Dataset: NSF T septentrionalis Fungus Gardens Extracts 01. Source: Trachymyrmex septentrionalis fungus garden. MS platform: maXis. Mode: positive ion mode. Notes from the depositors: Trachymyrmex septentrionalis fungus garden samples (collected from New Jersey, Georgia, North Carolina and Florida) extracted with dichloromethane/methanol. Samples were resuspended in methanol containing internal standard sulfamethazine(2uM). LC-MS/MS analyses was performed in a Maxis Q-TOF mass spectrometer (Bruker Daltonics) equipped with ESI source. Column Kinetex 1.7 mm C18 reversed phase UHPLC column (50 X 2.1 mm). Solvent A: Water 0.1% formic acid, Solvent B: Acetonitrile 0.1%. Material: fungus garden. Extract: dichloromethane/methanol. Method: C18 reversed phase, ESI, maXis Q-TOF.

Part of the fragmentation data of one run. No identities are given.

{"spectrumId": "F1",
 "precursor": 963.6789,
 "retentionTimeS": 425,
 "mzs": [231.107,335.187,336.190,337.214,337.229,353.199,354.205,355.234,357.187,367.190,369.195,371.209,372.219,491.313,507.298,631.417,632.436,649.431],
 "intensities": [14,15,9,7,10,100,17,24,6,8,8,63,13,7,12,15,7,6]}

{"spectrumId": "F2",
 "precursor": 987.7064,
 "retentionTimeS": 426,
 "mzs": [217.082,229.079,230.083,247.085,249.088,335.191,341.204,342.211,353.198,354.202,357.194,359.216,360.218,371.211,372.212,373.216,375.208,529.282],
 "intensities": [18,19,5,14,3,5,27,7,10,16,5,100,18,4,9,3,3,3]}

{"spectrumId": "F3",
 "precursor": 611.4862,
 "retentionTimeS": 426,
 "mzs": [181.156,183.134,184.144,187.082,231.223,233.225,245.227,251.253,261.215,273.187,279.230,280.231,297.242,309.246,313.217,319.223,344.155,452.328],
 "intensities": [6,16,12,6,8,10,8,7,20,10,57,6,13,7,8,100,6,6]}

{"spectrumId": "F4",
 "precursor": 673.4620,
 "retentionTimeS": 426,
 "mzs": [200.081,217.088,229.079,230.085,239.127,251.053,341.206,342.200,357.180,359.218,371.205,375.256,380.132,380.242,599.249,600.257,655.329,671.402],
 "intensities": [6,16,100,14,6,5,54,15,8,18,7,6,6,10,7,7,9,6]}

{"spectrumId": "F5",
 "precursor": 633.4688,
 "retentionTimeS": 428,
 "mzs": [189.053,195.102,207.100,216.073,217.086,319.224,320.227,321.232,335.191,337.102,337.235,353.201,371.209,410.169,411.177,427.174,441.188,442.188],
 "intensities": [5,7,8,4,3,100,18,3,3,5,6,9,7,6,3,5,5,4]}

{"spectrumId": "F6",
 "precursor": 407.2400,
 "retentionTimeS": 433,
 "mzs": [197.046,211.164,223.060,224.067,235.099,274.102,277.156,283.037,295.111,335.187,347.218,348.220,353.198,363.216,366.368,371.206,387.258,407.237],
 "intensities": [15,17,11,13,31,12,15,19,25,24,39,15,17,12,13,35,13,100]}

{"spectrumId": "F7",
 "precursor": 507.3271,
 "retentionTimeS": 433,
 "mzs": [207.100,233.065,257.072,269.236,281.168,323.013,335.182,343.157,353.203,355.233,371.209,372.215,378.241,381.189,393.194,471.363,505.305,507.327],
 "intensities": [5,6,6,7,6,6,7,7,14,7,6,7,6,10,7,6,6,100]}

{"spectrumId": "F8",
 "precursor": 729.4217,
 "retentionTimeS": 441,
 "mzs": [191.101,229.057,276.062,354.202,375.207,393.229,395.229,418.076,492.111,533.348,535.974,538.119,567.367,587.392,621.316,667.443,684.277,729.421],
 "intensities": [18,13,15,17,14,20,14,14,24,16,15,19,80,16,15,19,14,100]}

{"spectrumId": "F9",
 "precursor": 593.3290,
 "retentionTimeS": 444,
 "mzs": [193.156,278.157,283.110,283.200,305.981,324.191,331.010,367.333,393.264,395.178,396.276,410.138,419.156,493.264,535.315,590.364,591.353,593.328],
 "intensities": [9,10,13,10,11,11,12,10,8,9,11,9,8,14,10,8,8,100]}

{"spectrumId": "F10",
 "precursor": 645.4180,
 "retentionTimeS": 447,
 "mzs": [201.041,213.016,242.003,270.228,293.136,297.184,317.126,333.242,356.209,373.243,461.331,463.334,465.372,466.384,643.380,643.438,643.463,645.414],
 "intensities": [18,19,16,14,15,16,23,23,15,16,18,14,100,16,53,14,15,86]}

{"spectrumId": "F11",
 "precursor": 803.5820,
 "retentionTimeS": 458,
 "mzs": [220.143,221.149,231.138,233.151,235.131,252.133,253.138,261.144,262.156,331.224,347.219,347.252,348.263,349.232,350.237,365.744,477.337,490.240],
 "intensities": [100,10,24,8,20,20,9,89,13,11,10,15,9,73,16,6,18,5]}

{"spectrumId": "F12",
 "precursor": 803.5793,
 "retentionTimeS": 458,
 "mzs": [209.118,220.144,221.116,221.145,233.148,235.133,236.139,252.134,260.139,261.147,262.147,331.231,332.236,347.249,349.234,350.238,477.332,478.329],
 "intensities": [7,40,9,4,6,10,5,16,7,100,9,12,6,9,57,12,14,6]}

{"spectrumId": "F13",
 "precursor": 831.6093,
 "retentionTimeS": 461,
 "mzs": [257.053,276.205,337.219,377.264,378.266,380.257,393.255,415.207,419.250,452.338,477.331,478.332,479.305,481.290,507.274,519.335,720.401,829.513],
 "intensities": [3,3,3,100,18,5,3,3,3,3,26,3,3,5,3,3,4,4]}

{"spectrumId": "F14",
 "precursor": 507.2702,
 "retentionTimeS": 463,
 "mzs": [191.030,223.109,227.142,248.125,249.114,273.105,319.214,330.144,381.235,387.802,391.276,448.852,450.274,467.306,477.254,504.349,505.364,507.271],
 "intensities": [5,6,5,5,8,5,5,5,7,5,6,6,6,8,5,4,4,100]}

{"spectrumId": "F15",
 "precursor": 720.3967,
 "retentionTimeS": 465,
 "mzs": [170.113,204.116,229.051,259.187,281.168,286.184,287.181,355.187,363.215,366.276,406.243,463.320,657.753,660.386,661.376,661.409,717.431,720.394],
 "intensities": [14,18,14,15,19,18,26,16,14,15,22,17,16,18,28,35,15,100]}

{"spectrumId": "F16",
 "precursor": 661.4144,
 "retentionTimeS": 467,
 "mzs": [223.095,236.177,306.035,310.237,321.139,349.206,363.256,388.216,393.349,449.271,481.362,487.294,502.302,541.340,547.336,561.212,589.368,605.249],
 "intensities": [49,50,44,45,47,43,43,65,44,47,53,48,49,45,55,46,100,90]}

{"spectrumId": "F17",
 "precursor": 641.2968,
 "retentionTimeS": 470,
 "mzs": [181.028,187.158,240.139,273.184,279.238,293.213,331.220,337.273,351.019,449.291,508.249,513.066,529.847,596.264,631.592,638.394,639.350,641.292],
 "intensities": [16,13,13,12,12,21,10,10,12,11,15,12,13,10,13,16,22,100]}

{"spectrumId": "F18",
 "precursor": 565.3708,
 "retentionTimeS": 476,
 "mzs": [223.139,251.123,263.125,267.124,323.145,365.197,374.009,423.232,435.235,436.240,436.283,450.241,491.355,513.325,532.336,545.343,549.341,565.367],
 "intensities": [10,22,16,21,27,10,10,11,100,36,10,10,11,18,12,11,16,12]}

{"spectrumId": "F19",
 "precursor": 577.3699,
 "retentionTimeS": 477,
 "mzs": [207.097,219.096,242.151,253.108,254.106,260.087,279.118,295.151,308.172,337.196,349.199,377.205,435.221,447.231,448.236,473.024,574.357,575.377],
 "intensities": [44,17,22,22,20,20,37,24,25,20,21,21,21,100,18,21,26,18]}

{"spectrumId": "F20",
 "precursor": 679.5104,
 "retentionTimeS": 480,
 "mzs": [221.115,222.117,333.240,334.241,349.275,351.250,352.254,353.267],
 "intensities": [100,8,4,2,2,73,14,2]}

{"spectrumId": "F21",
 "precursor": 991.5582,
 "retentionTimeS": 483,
 "mzs": [209.113,265.228,320.254,335.262,336.260,533.224,696.310,767.356,824.459,863.475,867.485,896.469,904.499,905.494,906.501,945.521,946.512,991.571],
 "intensities": [22,20,17,27,17,19,17,19,23,23,18,18,18,42,28,66,37,100]}

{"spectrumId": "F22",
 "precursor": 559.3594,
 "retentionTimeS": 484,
 "mzs": [211.116,225.190,239.048,244.059,263.109,266.208,284.270,287.112,308.174,319.224,367.114,369.195,379.284,449.365,511.365,513.223,541.341,559.359],
 "intensities": [5,6,7,8,7,7,8,6,7,39,5,7,7,7,5,6,6,100]}

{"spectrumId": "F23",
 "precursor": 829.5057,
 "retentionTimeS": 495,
 "mzs": [254.203,270.187,275.164,289.135,341.022,355.206,383.224,405.253,436.279,495.263,529.317,708.443,773.361,795.588,811.564,827.607,827.962,829.505],
 "intensities": [13,14,12,13,11,13,12,10,15,12,16,13,15,11,11,11,16,100]}

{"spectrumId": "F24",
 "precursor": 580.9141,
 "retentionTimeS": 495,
 "mzs": [185.136,197.125,225.109,261.157,280.097,313.201,326.306,331.205,345.159,353.240,366.320,371.181,383.358,387.222,447.292,542.347,561.037,561.364],
 "intensities": [52,52,50,65,46,55,50,78,71,49,80,54,47,53,93,67,53,100]}

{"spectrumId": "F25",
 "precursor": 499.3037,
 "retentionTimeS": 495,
 "mzs": [165.085,203.033,208.139,228.999,229.164,236.124,262.138,309.169,321.253,323.221,324.255,325.251,345.140,347.216,443.331,467.312,483.301,499.302],
 "intensities": [3,3,5,4,5,5,5,4,3,6,6,3,2,5,4,15,3,100]}

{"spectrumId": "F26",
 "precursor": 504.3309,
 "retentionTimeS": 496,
 "mzs": [165.090,181.116,193.080,197.080,219.093,223.150,257.017,285.059,317.075,332.185,335.270,378.292,392.209,415.318,447.258,461.309,501.353,504.327],
 "intensities": [11,14,13,18,10,16,16,11,13,22,17,11,30,12,10,13,16,100]}

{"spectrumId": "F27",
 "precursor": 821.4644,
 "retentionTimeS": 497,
 "mzs": [187.139,189.165,259.156,282.205,296.192,323.179,332.235,355.202,401.685,412.870,449.251,463.204,478.281,486.275,492.415,539.316,618.388,817.519],
 "intensities": [52,57,57,54,65,64,83,61,56,73,65,59,100,52,57,55,53,74]}

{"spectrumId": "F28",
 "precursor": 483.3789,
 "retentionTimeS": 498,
 "mzs": [175.110,178.097,181.124,192.179,199.146,205.238,206.121,207.103,208.132,237.168,286.185,293.202,304.263,311.099,337.199,371.229,481.316,483.378],
 "intensities": [14,14,15,16,24,11,13,12,16,9,11,18,10,13,9,12,11,100]}

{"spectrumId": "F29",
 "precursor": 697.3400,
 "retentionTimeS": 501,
 "mzs": [206.158,253.101,285.170,291.127,337.028,393.082,458.816,469.118,525.181,526.176,581.245,582.242,583.257,637.305,638.315,659.283,660.283,677.291],
 "intensities": [4,5,5,4,9,12,5,7,37,6,100,32,7,39,26,90,24,6]}

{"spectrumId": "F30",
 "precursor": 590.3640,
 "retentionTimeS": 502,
 "mzs": [234.148,280.148,418.226,447.213,459.209,460.223,461.231,492.255,505.225,530.342,531.349,533.254,534.257,548.276,564.240,565.275,575.259,590.367],
 "intensities": [4,4,2,4,7,7,5,4,5,6,4,100,24,2,10,7,4,13]}

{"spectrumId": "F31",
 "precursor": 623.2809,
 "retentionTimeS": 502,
 "mzs": [176.126,250.180,433.162,441.376,459.231,469.372,504.325,531.232,532.239,536.251,549.244,550.248,559.233,564.259,591.262,592.279,621.308,621.403],
 "intensities": [10,14,9,9,9,12,9,29,20,16,18,9,22,11,42,9,100,9]}

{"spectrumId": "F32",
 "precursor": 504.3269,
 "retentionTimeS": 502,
 "mzs": [190.121,207.098,208.131,209.122,216.099,218.113,234.120,236.130,249.109,254.140,306.170,330.163,332.180,388.240,392.208,444.306,445.316,504.328],
 "intensities": [22,16,16,14,17,12,22,27,17,27,14,12,70,19,45,94,34,100]}

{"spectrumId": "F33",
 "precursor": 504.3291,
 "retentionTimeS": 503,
 "mzs": [190.121,208.140,216.092,233.157,236.127,237.131,254.138,318.237,332.183,333.194,388.242,392.204,444.307,445.310,486.305,501.319,502.345,504.325],
 "intensities": [21,16,10,13,33,14,33,12,39,16,11,44,91,29,11,15,14,100]}

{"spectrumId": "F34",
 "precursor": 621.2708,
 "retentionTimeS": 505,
 "mzs": [181.126,199.974,231.054,409.375,445.316,446.211,520.277,531.243,532.353,533.253,540.013,543.000,545.250,561.243,562.247,566.257,619.424,621.266],
 "intensities": [10,12,12,10,12,12,13,15,12,17,17,11,13,40,17,14,22,100]}

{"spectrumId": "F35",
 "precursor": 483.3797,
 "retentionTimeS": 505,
 "mzs": [173.093,208.129,223.072,236.122,237.135,254.128,306.228,329.320,377.217,383.221,392.303,431.323,439.355,464.372,480.271,481.313,481.369,483.380],
 "intensities": [7,10,11,8,9,8,11,8,8,9,9,8,8,9,7,17,8,100]}

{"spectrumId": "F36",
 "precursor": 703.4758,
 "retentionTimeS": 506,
 "mzs": [223.130,283.116,323.142,335.219,391.250,463.272,464.271,561.366,574.372,575.357,576.352,615.392,616.391,617.390,659.287,685.459,686.469,703.481],
 "intensities": [31,26,24,43,25,42,29,33,34,62,42,100,25,25,29,31,25,51]}

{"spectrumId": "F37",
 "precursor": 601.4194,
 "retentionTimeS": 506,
 "mzs": [175.146,191.181,195.069,238.077,261.153,263.199,289.173,335.258,337.280,409.270,447.295,481.777,484.430,500.377,505.327,521.391,543.373,599.441],
 "intensities": [43,40,39,37,37,43,39,37,36,42,55,44,37,53,74,85,100,38]}

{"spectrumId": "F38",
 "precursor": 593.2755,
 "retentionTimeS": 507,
 "mzs": [262.145,273.210,277.213,331.217,433.294,459.206,505.220,507.377,530.346,533.254,534.257,535.257,565.282,575.267,590.366,591.351,591.375,593.275],
 "intensities": [1,1,1,2,1,2,1,1,3,40,12,2,2,1,4,5,4,100]}

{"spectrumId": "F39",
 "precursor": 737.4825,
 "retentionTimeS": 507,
 "mzs": [445.255,447.235,461.251,462.247,463.236,489.249,507.264,575.355,575.384,577.378,578.374,605.331,607.348,649.431,720.509,734.473,735.458,737.474],
 "intensities": [23,100,25,22,27,23,24,27,22,42,35,79,52,41,21,31,52,46]}

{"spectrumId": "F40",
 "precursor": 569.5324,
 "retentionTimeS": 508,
 "mzs": [217.126,226.094,234.150,253.112,269.110,285.261,295.279,313.204,317.253,318.265,320.233,329.303,331.216,332.216,333.253,340.205,425.288,569.530],
 "intensities": [4,3,4,3,3,4,5,13,10,5,3,3,33,5,3,4,3,100]}

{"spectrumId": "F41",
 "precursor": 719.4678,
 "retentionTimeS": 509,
 "mzs": [289.133,391.227,407.249,445.264,447.233,447.269,533.339,559.354,575.357,587.363,589.332,590.331,591.337,591.374,613.380,632.384,685.455,717.462],
 "intensities": [33,30,47,31,100,30,35,81,29,30,37,35,54,34,64,32,49,61]}

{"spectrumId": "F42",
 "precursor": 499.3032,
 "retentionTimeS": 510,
 "mzs": [201.123,223.100,225.119,236.126,253.192,268.112,335.221,336.226,346.307,385.292,387.221,395.237,445.155,465.335,483.350,484.348,497.358,499.303],
 "intensities": [4,3,3,3,2,3,15,5,3,3,3,3,3,3,4,5,3,100]}

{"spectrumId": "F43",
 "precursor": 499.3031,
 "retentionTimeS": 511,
 "mzs": [179.139,181.124,191.180,192.066,195.101,207.104,208.147,218.121,243.141,246.237,259.171,292.235,335.215,387.216,387.811,395.343,424.335,499.303],
 "intensities": [6,6,6,6,8,6,7,6,6,7,6,5,18,7,5,5,6,100]}

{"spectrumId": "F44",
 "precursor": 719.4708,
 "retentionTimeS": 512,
 "mzs": [183.146,217.095,226.114,289.029,477.242,487.272,505.291,545.346,559.360,572.448,573.381,589.346,591.372,657.447,658.449,662.415,685.455,717.463],
 "intensities": [26,24,23,24,37,23,26,42,29,23,32,65,27,23,59,23,24,100]}

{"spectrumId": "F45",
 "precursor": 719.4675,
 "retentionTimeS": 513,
 "mzs": [317.223,335.148,395.206,434.256,447.237,501.250,517.311,545.378,549.385,589.340,590.341,591.355,593.358,606.329,658.435,685.447,717.450,719.458],
 "intensities": [14,14,14,18,15,22,15,15,22,22,18,15,17,16,43,21,100,58]}

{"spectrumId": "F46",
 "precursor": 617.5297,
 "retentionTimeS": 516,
 "mzs": [178.162,207.126,241.122,247.235,248.255,265.256,281.104,283.070,297.204,354.195,355.192,539.444,595.542,596.544,597.552,598.558,615.445,617.527],
 "intensities": [19,24,19,28,20,34,24,19,21,55,90,23,27,100,45,24,45,60]}

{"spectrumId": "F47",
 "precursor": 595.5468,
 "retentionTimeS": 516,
 "mzs": [224.132,253.144,309.164,313.294,315.185,322.165,343.265,461.255,533.255,534.258,535.264,551.266,592.262,592.582,593.273,593.360,593.411,595.554],
 "intensities": [8,8,12,8,10,15,19,8,47,14,13,8,16,9,81,13,10,100]}

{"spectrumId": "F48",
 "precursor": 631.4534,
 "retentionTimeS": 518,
 "mzs": [195.101,263.124,307.189,319.225,327.229,335.219,336.223,337.227,460.262,521.284,563.386,572.387,573.391,573.442,614.447,628.594,629.438,631.449],
 "intensities": [6,5,5,16,7,12,10,6,11,7,5,10,10,5,4,5,29,100]}

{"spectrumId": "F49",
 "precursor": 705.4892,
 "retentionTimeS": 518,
 "mzs": [211.056,267.118,339.177,391.243,407.237,450.257,463.260,504.304,533.342,575.352,576.356,577.369,617.390,643.428,687.472,689.483,703.474,705.483],
 "intensities": [12,12,11,19,12,18,18,12,16,100,12,38,17,12,19,12,17,65]}

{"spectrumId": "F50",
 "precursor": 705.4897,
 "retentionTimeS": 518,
 "mzs": [211.058,335.149,335.216,337.169,449.288,463.260,464.264,477.280,505.320,506.305,572.333,575.354,576.358,617.400,685.462,687.479,703.473,705.487],
 "intensities": [12,12,15,14,13,12,12,20,12,13,14,100,30,17,13,16,41,65]}

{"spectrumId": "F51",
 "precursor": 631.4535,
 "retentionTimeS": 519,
 "mzs": [221.192,223.096,313.276,320.222,327.223,335.215,337.233,389.248,447.293,460.276,461.257,469.355,502.280,572.390,573.396,621.418,629.441,631.457],
 "intensities": [9,12,9,10,15,18,26,14,16,10,10,10,12,36,15,14,44,100]}

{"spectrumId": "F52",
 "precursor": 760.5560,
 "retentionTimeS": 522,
 "mzs": [257.227,266.249,272.257,273.260,274.257,275.240,278.244,290.247,291.249,292.272,308.258,309.260,436.344,504.467,544.468,546.488,563.489,580.489],
 "intensities": [56,17,100,37,50,24,29,60,18,38,36,30,43,19,19,21,17,31]}

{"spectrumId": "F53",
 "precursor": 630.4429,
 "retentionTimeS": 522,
 "mzs": [213.109,217.127,233.231,251.235,262.142,275.129,275.195,308.162,309.150,318.211,331.207,389.259,447.286,488.377,563.369,591.435,627.423,628.414],
 "intensities": [93,67,54,82,55,59,62,95,86,73,82,85,100,55,94,62,96,62]}

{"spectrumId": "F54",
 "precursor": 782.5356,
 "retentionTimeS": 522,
 "mzs": [201.039,203.056,312.116,313.127,314.133,320.251,321.258,390.299,404.311,554.327,582.358,583.360,602.469,612.375,613.380,764.530,765.541,782.539],
 "intensities": [22,19,17,18,28,34,12,44,24,32,25,17,11,32,13,15,13,100]}

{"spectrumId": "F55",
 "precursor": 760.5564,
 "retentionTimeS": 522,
 "mzs": [245.225,248.211,254.252,257.227,261.220,272.257,274.250,275.236,276.242,278.247,290.246,291.245,292.241,292.264,293.260,308.258,436.339,546.479],
 "intensities": [32,24,23,79,24,100,35,84,29,49,93,27,44,51,23,71,48,32]}

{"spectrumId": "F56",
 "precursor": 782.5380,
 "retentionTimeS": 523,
 "mzs": [184.072,201.040,203.052,312.116,313.127,320.255,321.261,330.149,390.303,404.314,554.325,568.348,582.362,583.364,586.505,612.367,764.531,782.533],
 "intensities": [20,37,26,17,17,22,15,16,32,41,51,13,30,16,14,18,27,100]}

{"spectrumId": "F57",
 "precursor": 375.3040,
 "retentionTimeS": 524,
 "mzs": [178.076,182.111,183.112,195.115,207.120,209.131,221.133,222.137,223.149,224.149,235.148,236.150,249.167,250.169,251.177,252.180,263.179,375.302],
 "intensities": [19,17,15,27,27,26,26,15,31,15,54,18,100,91,72,18,20,62]}

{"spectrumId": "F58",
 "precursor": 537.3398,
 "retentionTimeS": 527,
 "mzs": [211.132,213.075,224.130,227.023,230.018,265.174,278.209,293.170,355.209,398.386,407.234,423.303,425.212,455.325,482.364,535.337,535.375,537.340],
 "intensities": [15,16,12,15,18,14,14,25,13,12,28,13,28,13,15,22,18,100]}

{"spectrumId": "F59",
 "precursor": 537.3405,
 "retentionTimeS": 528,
 "mzs": [173.054,195.065,211.053,213.082,225.046,227.036,252.120,254.137,282.286,354.179,368.269,408.232,425.216,476.320,477.322,535.327,535.429,537.340],
 "intensities": [18,18,18,20,21,25,18,19,37,21,19,26,45,19,76,33,20,100]}

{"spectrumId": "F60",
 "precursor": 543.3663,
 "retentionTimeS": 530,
 "mzs": [181.161,184.104,189.162,204.141,207.095,242.145,256.114,258.139,263.122,297.227,299.266,337.284,339.285,381.336,423.365,505.323,540.328,543.360],
 "intensities": [14,14,22,12,19,14,12,21,31,16,18,22,16,16,17,16,15,100]}

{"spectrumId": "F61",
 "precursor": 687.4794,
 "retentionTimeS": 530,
 "mzs": [263.163,296.261,319.220,334.204,335.218,391.245,447.270,448.276,461.284,479.349,501.319,503.325,543.356,599.387,600.390,669.472,685.467,687.482],
 "intensities": [13,7,15,7,6,19,25,7,13,8,10,8,7,51,20,16,12,100]}

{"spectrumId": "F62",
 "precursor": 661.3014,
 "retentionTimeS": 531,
 "mzs": [317.212,349.233,447.301,459.214,473.237,487.253,488.302,515.239,516.248,533.354,543.236,551.336,561.350,575.264,576.278,600.424,601.284,659.292],
 "intensities": [39,38,25,28,37,36,25,100,32,27,24,25,25,93,42,35,35,31]}

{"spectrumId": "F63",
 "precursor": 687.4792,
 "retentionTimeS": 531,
 "mzs": [209.110,319.223,322.172,335.220,354.165,373.239,391.242,431.232,435.262,447.270,503.339,547.369,559.380,575.380,599.391,600.391,669.466,687.481],
 "intensities": [8,14,6,11,7,9,11,7,8,16,11,8,9,6,56,16,13,100]}

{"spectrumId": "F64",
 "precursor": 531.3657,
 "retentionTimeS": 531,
 "mzs": [191.164,195.100,211.059,214.083,229.121,245.222,251.132,259.152,271.043,335.250,337.270,347.207,395.333,473.356,487.833,529.372,529.424,531.360],
 "intensities": [11,21,17,12,16,15,23,15,14,12,27,9,13,13,10,10,19,100]}

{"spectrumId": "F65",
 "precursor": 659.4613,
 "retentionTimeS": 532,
 "mzs": [179.063,199.057,249.075,277.115,332.211,408.258,436.149,436.709,445.278,505.333,531.328,544.251,573.354,599.375,599.404,605.502,629.435,657.457],
 "intensities": [42,38,49,40,62,47,45,52,38,68,59,44,39,38,54,37,42,100]}

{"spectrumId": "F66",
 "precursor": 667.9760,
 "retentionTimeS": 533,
 "mzs": [212.110,215.165,243.209,351.297,352.264,353.185,375.244,387.191,389.255,445.274,447.301,505.344,563.375,565.381,610.410,650.463,665.443,666.304],
 "intensities": [73,58,50,83,59,51,73,74,50,53,100,73,75,51,56,49,54,76]}

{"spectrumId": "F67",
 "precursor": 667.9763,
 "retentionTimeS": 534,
 "mzs": [273.194,315.210,331.215,335.256,344.126,353.268,389.257,447.293,463.349,489.348,503.320,505.333,549.339,563.377,564.375,652.469,665.409,666.410],
 "intensities": [43,36,34,39,32,39,45,93,31,35,39,33,30,51,34,40,100,38]}

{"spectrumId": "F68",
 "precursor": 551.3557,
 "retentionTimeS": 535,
 "mzs": [179.124,185.080,193.121,206.118,221.121,233.185,241.103,270.129,327.106,337.102,338.112,379.203,380.211,439.231,467.383,491.322,492.352,551.360],
 "intensities": [10,30,10,9,9,11,8,10,12,10,8,11,10,47,11,16,9,100]}

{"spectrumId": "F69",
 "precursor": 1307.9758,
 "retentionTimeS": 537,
 "mzs": [451.318,452.322,453.324,469.328,470.333,879.643,880.654],
 "intensities": [100,35,4,32,8,7,3]}

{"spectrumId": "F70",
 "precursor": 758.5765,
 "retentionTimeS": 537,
 "mzs": [184.072,186.078,231.206,257.225,261.218,268.268,274.254,275.238,276.237,280.263,286.274,292.264,293.250,542.488,560.503,561.511,575.505,579.513],
 "intensities": [100,11,11,33,12,11,34,19,14,14,72,63,10,26,37,14,21,11]}

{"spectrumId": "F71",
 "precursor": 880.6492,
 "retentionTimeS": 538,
 "mzs": [219.215,262.252,263.266,272.261,273.260,280.267,451.319,452.322,453.323,469.332,505.482,516.473,517.482,518.490,535.493,673.495,761.473,845.572],
 "intensities": [3,11,3,5,3,4,100,37,4,7,3,5,8,6,7,4,3,4]}

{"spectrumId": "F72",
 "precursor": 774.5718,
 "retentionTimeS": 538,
 "mzs": [255.212,257.223,272.237,273.213,274.255,275.238,276.241,278.247,286.275,290.248,291.247,292.236,292.267,308.256,450.355,528.480,542.490,560.507],
 "intensities": [42,45,33,33,43,43,49,31,100,77,38,38,35,79,30,30,38,36]}

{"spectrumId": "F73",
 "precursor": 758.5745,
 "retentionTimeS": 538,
 "mzs": [184.073,185.074,233.229,243.126,243.211,245.228,257.222,274.251,275.237,286.273,292.252,391.261,491.360,542.500,560.493,561.507,575.508,579.522],
 "intensities": [100,7,7,9,7,14,8,16,20,15,8,7,8,8,10,6,9,12]}

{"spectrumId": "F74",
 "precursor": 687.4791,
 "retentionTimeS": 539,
 "mzs": [219.179,279.126,335.217,336.192,373.237,446.187,502.311,503.335,555.367,557.348,559.357,560.373,561.348,597.371,599.384,667.469,685.459,687.477],
 "intensities": [14,21,15,16,23,16,15,13,19,30,96,26,14,38,13,17,47,100]}
